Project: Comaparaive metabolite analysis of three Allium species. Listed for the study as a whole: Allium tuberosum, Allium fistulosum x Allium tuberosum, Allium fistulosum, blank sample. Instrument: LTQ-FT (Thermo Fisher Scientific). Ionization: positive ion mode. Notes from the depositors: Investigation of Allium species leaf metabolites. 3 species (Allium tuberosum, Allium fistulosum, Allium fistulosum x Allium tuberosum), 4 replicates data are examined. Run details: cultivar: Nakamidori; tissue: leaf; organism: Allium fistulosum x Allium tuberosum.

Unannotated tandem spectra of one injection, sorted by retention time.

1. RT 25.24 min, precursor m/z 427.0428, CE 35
strong (>30%): 410.965
medium (5-30%): 278.200 322.792 390.990 394.970 408.328 409.154 412.123
weak (<5%): 217.175 233.086 247.244 260.987 265.268 283.128 287.078 325.217 337.059 340.857 345.750 351.134 353.023 381.004 382.287 383.061 385.685 396.038 399.042 413.096

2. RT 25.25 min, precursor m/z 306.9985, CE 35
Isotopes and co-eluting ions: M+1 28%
strong (>30%): 265.872
medium (5-30%): 261.124
weak (<5%): 279.027 282.887 289.208

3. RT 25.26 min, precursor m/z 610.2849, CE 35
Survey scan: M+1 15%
strong (>30%): 397.211 448.212
medium (5-30%): 195.064 236.108 365.182 368.211 398.238 436.141 449.184 577.270 578.216
weak (<5%): 192.172 196.173 224.133 242.272 322.256 336.219 337.254 348.326 366.191 369.288 404.259 413.315 434.181 437.305 580.190 591.301 592.342

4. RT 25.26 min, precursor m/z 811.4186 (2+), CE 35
strong (>30%): 736.576
medium (5-30%): 666.060 679.797 680.508 722.640 737.478 788.161 793.232 801.932 1065.484 1164.549 1165.568 1221.597
weak (<5%): 538.248 666.923 671.335 723.553 727.834 789.028 793.934 987.304 988.093 994.460 1042.154 1042.970 1066.534 1166.578 1222.558

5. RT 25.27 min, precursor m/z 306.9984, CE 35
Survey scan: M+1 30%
strong (>30%): 265.896
medium (5-30%): 130.040 242.790 244.035 260.875 263.039 278.869 284.980 288.208 288.934 291.141 292.025 297.960 306.994
weak (<5%): 188.043 201.991 221.199 222.968 246.805 249.238 263.908 269.711 271.274 276.202 279.889 281.246 282.125 303.270

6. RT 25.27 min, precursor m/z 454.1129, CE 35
strong (>30%): 251.068 325.017 380.137
medium (5-30%): 211.016 219.171 285.011 291.141 305.060 339.962 348.087 378.980
weak (<5%): 170.124 177.130 183.102 187.950 217.184 265.114 308.011 354.097 361.752 372.992 393.948 397.163 435.207 436.074 439.093 439.953

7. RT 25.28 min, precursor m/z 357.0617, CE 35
strong (>30%): 339.041
medium (5-30%): 325.085 341.005
weak (<5%): 342.884

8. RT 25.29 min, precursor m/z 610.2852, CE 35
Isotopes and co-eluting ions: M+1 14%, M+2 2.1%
strong (>30%): 397.268 448.189
medium (5-30%): 195.040 236.150 365.204 368.137 398.289 436.070 449.307 577.293 578.281
weak (<5%): 174.180 192.169 195.980 224.274 288.255 333.099 336.192 337.287 348.179 366.268 369.245 380.261 413.249 434.217 437.265 591.372 592.316

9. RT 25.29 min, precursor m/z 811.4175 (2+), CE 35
strong (>30%): 736.596
medium (5-30%): 666.078 679.902 680.537 722.331 723.048 727.720 737.501 788.118 793.363 801.751 1042.613 1065.508 1164.549 1165.571 1221.611
weak (<5%): 308.257 667.007 681.409 728.712 789.169 794.060 987.574 988.490 994.459 1066.473 1166.595 1222.692

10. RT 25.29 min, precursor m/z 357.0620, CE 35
strong (>30%): 339.094
medium (5-30%): 325.091 341.056
weak (<5%): 343.041

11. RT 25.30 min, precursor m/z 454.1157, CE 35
strong (>30%): 251.095 325.025 380.062
medium (5-30%): 210.990 219.178 285.013 291.165 305.185 340.068 348.152 379.031
weak (<5%): 162.057 170.184 177.153 183.068 187.955 202.059 217.027 265.094 308.025 362.159 420.307 423.110 435.137 436.213 438.007 438.960 439.931

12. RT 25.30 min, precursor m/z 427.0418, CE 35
strong (>30%): 410.957
medium (5-30%): 261.159 278.178 394.966 409.329
weak (<5%): 265.298 293.367 295.164 321.115 322.351 323.100 325.157 345.172 353.950 366.132 367.066 369.168 380.228 381.121 383.017 384.135 385.651 391.071 397.122 398.702 411.992 418.197 420.055

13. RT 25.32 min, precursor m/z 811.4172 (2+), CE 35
strong (>30%): 680.099 736.598
medium (5-30%): 665.843 666.545 681.135 722.344 723.141 737.507 788.157 793.174 801.726 987.645 1065.487 1066.541 1164.590 1165.578 1221.621 1222.522
weak (<5%): 308.284 538.307 727.650 728.663 789.012 794.057 994.381 995.475 1042.896 1166.635

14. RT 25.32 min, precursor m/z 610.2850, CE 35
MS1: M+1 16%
strong (>30%): 397.275 448.233
medium (5-30%): 195.174 236.128 365.247 368.224 398.284 436.218 449.209 577.287 578.324
weak (<5%): 174.105 196.223 224.271 336.344 348.320 366.231 369.237 404.362 413.235 434.226 437.275 560.280 580.354 591.422 592.231

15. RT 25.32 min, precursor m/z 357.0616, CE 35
strong (>30%): 339.068
medium (5-30%): 325.131 340.956

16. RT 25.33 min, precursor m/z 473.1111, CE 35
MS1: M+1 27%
strong (>30%): 267.145 369.107 387.011 429.031
medium (5-30%): 276.913 279.186 309.130 338.957 455.027
weak (<5%): 175.054 216.963 259.093 260.909 285.072 311.128 321.038 327.135 385.099 411.059 413.005 463.478

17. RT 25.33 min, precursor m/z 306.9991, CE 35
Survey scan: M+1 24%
strong (>30%): 265.861
medium (5-30%): 261.047 262.974 278.909 279.895 283.155 289.155
weak (<5%): 174.868 202.181 211.065 223.206 232.219 244.137 246.216 247.120 248.010 249.057 251.071 260.155 263.873 276.832 283.908 290.042 291.048 293.074 298.678 301.021

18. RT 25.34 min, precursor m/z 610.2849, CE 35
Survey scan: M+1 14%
strong (>30%): 397.277 448.183
medium (5-30%): 195.160 236.127 365.259 368.171 398.310 436.157 449.326 577.283 578.256
weak (<5%): 174.096 192.168 224.207 237.236 337.227 353.169 354.250 366.253 369.234 380.207 404.060 413.144 434.180 437.092 560.389 591.223 592.301

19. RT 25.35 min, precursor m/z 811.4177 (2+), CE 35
strong (>30%): 736.598
medium (5-30%): 666.024 679.795 680.500 722.670 737.577 787.928 788.711 801.723 1065.572 1164.547 1165.561 1221.590
weak (<5%): 308.314 681.407 723.475 727.628 728.476 792.761 793.414 794.084 987.710 994.434 995.616 1042.843 1066.437 1166.531 1222.714

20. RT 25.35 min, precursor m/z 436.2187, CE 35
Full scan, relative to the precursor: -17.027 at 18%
strong (>30%): 195.128 395.090 404.455 418.225 421.359
medium (5-30%): 192.124 196.200 214.918 236.282 255.143 308.249 318.925 327.082 328.117 349.104 373.909 375.910 377.162 389.948 390.919 391.750 393.327 399.721 408.896 409.751 419.056 422.022 427.256

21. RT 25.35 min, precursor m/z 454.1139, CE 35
strong (>30%): 219.078 324.937 348.192
medium (5-30%): 179.143 202.038 251.033 284.915 308.025 379.073 380.084
weak (<5%): 162.135 170.121 210.948 217.120 233.176 273.203 291.105 305.158 330.092 340.105 435.346 436.219 438.849 439.937

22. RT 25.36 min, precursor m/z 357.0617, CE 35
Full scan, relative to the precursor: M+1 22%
strong (>30%): 339.066
medium (5-30%): 325.026 341.025
weak (<5%): 342.901

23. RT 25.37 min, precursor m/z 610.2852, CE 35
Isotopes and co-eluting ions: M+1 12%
strong (>30%): 397.271 448.192 449.330
medium (5-30%): 195.044 236.187 365.243 366.295 368.198 398.260 436.041 577.285 578.329
weak (<5%): 174.082 192.193 224.116 237.246 254.311 336.215 337.279 348.193 369.235 380.278 413.261 434.169 437.190 560.122 591.197 592.202

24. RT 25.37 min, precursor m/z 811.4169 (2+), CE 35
strong (>30%): 680.065 736.598
medium (5-30%): 666.058 681.019 722.698 737.521 787.893 788.543 793.306 801.773 1065.562 1164.515 1165.531 1221.624
weak (<5%): 308.217 723.515 728.157 793.984 799.228 987.402 988.059 994.364 995.605 1042.557 1066.562 1166.515 1222.572 1223.492

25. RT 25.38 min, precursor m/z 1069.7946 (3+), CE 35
strong (>30%): 1032.627 1443.355 1465.501 1466.131
medium (5-30%): 977.839 1000.201 1004.242 1009.137 1014.153 1017.428 1023.269 1026.572 1038.081 1055.170 1219.135 1304.344 1349.708 1357.894 1358.495 1409.596 1415.861 1434.563 1452.020 1456.809 1499.687 1539.344 1548.466 1549.254

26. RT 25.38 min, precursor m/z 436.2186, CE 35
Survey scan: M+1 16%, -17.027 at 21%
strong (>30%): 195.155 392.024 395.200 404.063 418.216 421.167 427.891
medium (5-30%): 167.103 192.154 224.236 302.121 303.098 305.128 322.294 335.936 349.160 357.139 372.200 378.276 389.098 390.296 393.082 400.133 405.783 408.476 415.991 417.360 419.937

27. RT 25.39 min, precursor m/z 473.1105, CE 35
strong (>30%): 267.053 369.047 386.990 429.093
medium (5-30%): 276.938 279.073 309.107 338.954
weak (<5%): 175.055 217.018 258.918 260.951 266.330 285.136 311.062 320.992 326.945 351.101 368.347 385.107 411.021 454.833 456.945

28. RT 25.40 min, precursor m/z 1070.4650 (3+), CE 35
strong (>30%): 1032.658 1055.162 1409.275 1465.453 1466.262 1548.165
medium (5-30%): 962.806 968.619 1013.895 1023.326 1026.571 1031.954 1036.200 1218.955 1272.888 1303.988 1358.034 1358.877 1360.603 1414.884 1442.938 1443.677 1451.799 1456.701 1477.439 1499.559 1500.427 1549.002

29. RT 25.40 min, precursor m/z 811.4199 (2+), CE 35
strong (>30%): 680.076 736.571
medium (5-30%): 665.976 680.962 722.421 723.082 737.517 788.182 789.000 793.253 801.728 1065.415 1164.550 1165.590 1221.639
weak (<5%): 456.200 666.881 727.762 728.489 794.071 978.105 987.572 994.445 995.561 1042.568 1066.472 1166.672 1222.589

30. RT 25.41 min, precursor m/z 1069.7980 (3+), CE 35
strong (>30%): 1032.231 1465.223
medium (5-30%): 990.713 1009.641 1026.081 1032.979 1035.876 1036.825 1054.791 1218.465 1303.633 1343.487 1357.508 1359.576 1408.505 1415.745 1442.437 1451.418 1456.367 1499.009 1499.716 1547.531 1548.176
weak (<5%): 914.867 977.492 1008.810 1295.390 1433.929

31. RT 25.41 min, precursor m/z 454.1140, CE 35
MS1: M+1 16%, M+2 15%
strong (>30%): 219.109 324.925 348.076
medium (5-30%): 179.153 202.179 251.039 308.101 378.987 380.076
weak (<5%): 162.027 211.018 273.136 330.198 436.020

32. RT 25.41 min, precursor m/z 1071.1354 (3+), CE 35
strong (>30%): 1033.064 1466.371
medium (5-30%): 995.255 1004.407 1008.764 1023.396 1027.179 1032.458 1055.472 1056.180 1219.272 1358.649 1359.629 1409.958 1417.292 1443.521 1444.435 1452.265 1453.223 1457.451 1458.476 1465.487 1467.253 1499.734 1500.718 1548.516 1549.134 1549.848

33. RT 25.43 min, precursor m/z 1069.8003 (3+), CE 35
strong (>30%): 1032.367 1465.425 1548.031
medium (5-30%): 977.352 999.887 1009.875 1013.575 1022.891 1026.441 1033.619 1036.005 1038.142 1054.716 1218.734 1304.000 1338.535 1359.873 1408.697 1409.663 1415.888 1442.779 1443.644 1450.950 1451.627 1456.598 1466.156 1499.151 1499.838

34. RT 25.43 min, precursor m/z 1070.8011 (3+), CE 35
strong (>30%): 1033.051 1466.294
medium (5-30%): 994.888 1000.568 1017.660 1023.266 1026.658 1027.325 1032.223 1037.469 1055.504 1358.352 1359.094 1360.934 1409.284 1410.299 1416.459 1443.184 1443.875 1451.751 1452.446 1457.019 1465.498 1467.117 1477.991 1500.281 1548.448 1549.113

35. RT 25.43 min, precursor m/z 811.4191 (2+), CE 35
strong (>30%): 680.063 736.591
medium (5-30%): 666.028 681.007 722.635 737.507 788.119 793.258 794.037 987.722 1065.525 1164.505 1165.530 1221.566
weak (<5%): 439.235 456.305 723.307 727.854 728.642 788.901 801.311 802.067 981.667 994.442 1042.357 1066.550 1166.682 1222.581

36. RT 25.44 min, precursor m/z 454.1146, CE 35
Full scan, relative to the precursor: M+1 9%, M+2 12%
strong (>30%): 219.177 324.875 348.163
medium (5-30%): 179.114 202.039 251.140 308.182 378.959 380.020
weak (<5%): 162.021 273.067 330.143 436.017

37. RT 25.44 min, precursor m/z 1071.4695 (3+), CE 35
strong (>30%): 1033.345 1466.560 1467.373 1549.271
medium (5-30%): 995.806 1000.503 1001.324 1009.419 1010.604 1023.627 1027.217 1032.472 1037.140 1049.955 1055.389 1056.111 1220.355 1304.967 1358.115 1359.080 1409.454 1410.346 1416.944 1443.434 1444.282 1452.852 1500.300 1500.983

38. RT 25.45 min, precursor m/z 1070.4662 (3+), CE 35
strong (>30%): 1032.635 1465.776 1548.633
medium (5-30%): 1022.848 1023.485 1026.545 1036.339 1054.910 1219.593 1304.027 1349.185 1357.816 1358.622 1360.804 1409.129 1415.750 1416.547 1442.834 1443.649 1450.726 1451.852 1456.466 1457.207 1463.150 1466.660 1491.265 1499.454 1500.180

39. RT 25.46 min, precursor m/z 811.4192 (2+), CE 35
strong (>30%): 736.596
medium (5-30%): 666.050 679.857 680.489 722.566 737.477 788.166 793.578 1065.524 1164.573 1165.499 1221.627
weak (<5%): 308.170 666.944 723.566 727.780 788.971 792.794 802.159 978.487 987.378 988.158 994.470 995.551 1042.316 1066.522 1166.575 1222.569

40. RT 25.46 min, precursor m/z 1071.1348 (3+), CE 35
strong (>30%): 1033.063 1466.408
medium (5-30%): 1000.509 1001.282 1023.612 1027.226 1036.724 1037.680 1055.441 1219.542 1304.625 1344.653 1358.694 1361.238 1409.349 1410.083 1416.785 1435.023 1443.819 1444.673 1452.419 1453.161 1457.424 1458.314 1467.196 1500.480 1548.921 1549.696

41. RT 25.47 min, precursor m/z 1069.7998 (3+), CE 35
strong (>30%): 1032.195 1465.291
medium (5-30%): 993.643 999.937 1013.507 1022.789 1026.238 1054.519 1303.584 1337.164 1343.838 1357.325 1357.956 1399.475 1408.841 1414.186 1415.396 1416.110 1442.628 1451.031 1451.800 1456.441 1466.274 1499.245 1547.866
weak (<5%): 990.804 1035.954 1272.614

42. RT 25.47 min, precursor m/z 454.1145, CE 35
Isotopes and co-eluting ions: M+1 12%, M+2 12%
strong (>30%): 219.069 324.887 348.191
medium (5-30%): 179.061 202.045 251.017 308.123 379.041 380.147
weak (<5%): 161.984 221.853 273.197 330.120 436.151

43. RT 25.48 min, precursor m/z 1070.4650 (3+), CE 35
strong (>30%): 1032.626 1443.327 1465.948
medium (5-30%): 977.896 1000.184 1008.877 1023.149 1026.581 1055.375 1219.312 1275.415 1304.373 1357.908 1358.536 1359.202 1360.231 1386.966 1409.261 1410.200 1416.761 1451.458 1452.141 1457.716 1465.227 1466.677 1499.810 1534.276 1548.388

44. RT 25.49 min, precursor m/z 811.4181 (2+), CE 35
strong (>30%): 680.082 736.573
medium (5-30%): 666.115 680.967 722.772 737.476 788.075 793.228 794.186 1065.447 1164.577 1165.610 1221.648 1222.584
weak (<5%): 308.296 456.213 538.349 666.938 727.609 728.380 788.910 801.356 801.970 987.374 994.460 1042.681 1066.431 1166.711

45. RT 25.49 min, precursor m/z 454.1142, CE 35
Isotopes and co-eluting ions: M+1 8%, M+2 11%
strong (>30%): 219.097 324.862 348.068
medium (5-30%): 179.097 202.139 251.029 308.212 378.975 380.102
weak (<5%): 147.080 162.057 170.110 273.043 330.176 436.205

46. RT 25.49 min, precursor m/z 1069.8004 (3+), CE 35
strong (>30%): 1032.187 1465.203
medium (5-30%): 938.629 939.544 977.047 1000.090 1008.233 1009.378 1016.528 1020.627 1022.849 1026.265 1033.132 1046.235 1054.676 1357.777 1359.678 1408.666 1415.591 1433.479 1442.683 1451.305 1456.169 1499.229 1533.258 1538.539 1547.657 1555.882

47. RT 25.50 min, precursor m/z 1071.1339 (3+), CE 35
strong (>30%): 1033.087 1465.899 1466.526
medium (5-30%): 977.535 1000.402 1009.715 1017.449 1023.291 1023.944 1027.041 1036.659 1055.296 1358.430 1359.461 1361.253 1409.814 1410.626 1416.812 1443.285 1444.177 1451.807 1452.511 1456.886 1467.288 1499.927 1500.739 1548.346 1549.121

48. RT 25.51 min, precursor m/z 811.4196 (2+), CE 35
strong (>30%): 680.078 736.352 737.062
medium (5-30%): 665.781 666.577 681.026 722.595 723.407 727.745 737.901 787.857 788.592 793.250 801.666 987.737 994.445 1042.686 1065.499 1066.521 1164.545 1165.538 1221.600 1222.555
weak (<5%): 456.219 538.343 789.581 793.966 995.745

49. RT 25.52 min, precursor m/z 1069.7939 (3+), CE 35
strong (>30%): 1032.301 1408.857 1465.405
medium (5-30%): 962.447 967.826 999.172 1008.659 1016.985 1022.871 1023.530 1026.561 1032.951 1036.051 1054.584 1303.826 1358.172 1409.647 1442.896 1443.564 1451.406 1456.661 1466.216 1476.951 1499.739 1533.743 1548.136
weak (<5%): 1045.826 1344.257

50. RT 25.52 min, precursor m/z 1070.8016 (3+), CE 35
strong (>30%): 1032.967 1466.732 1548.658
medium (5-30%): 968.589 1000.191 1008.823 1022.892 1026.809 1036.690 1055.432 1304.054 1344.598 1358.382 1359.196 1409.443 1410.158 1416.171 1417.142 1443.555 1451.726 1452.478 1456.828 1465.420 1466.076 1500.092 1534.127 1539.780 1549.418

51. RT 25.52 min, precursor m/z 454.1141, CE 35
strong (>30%): 219.081 324.888 348.132
medium (5-30%): 179.151 202.051 251.165 308.082 379.043 380.141
weak (<5%): 162.057 217.175 222.068 259.007 273.072 330.073 436.115 438.901
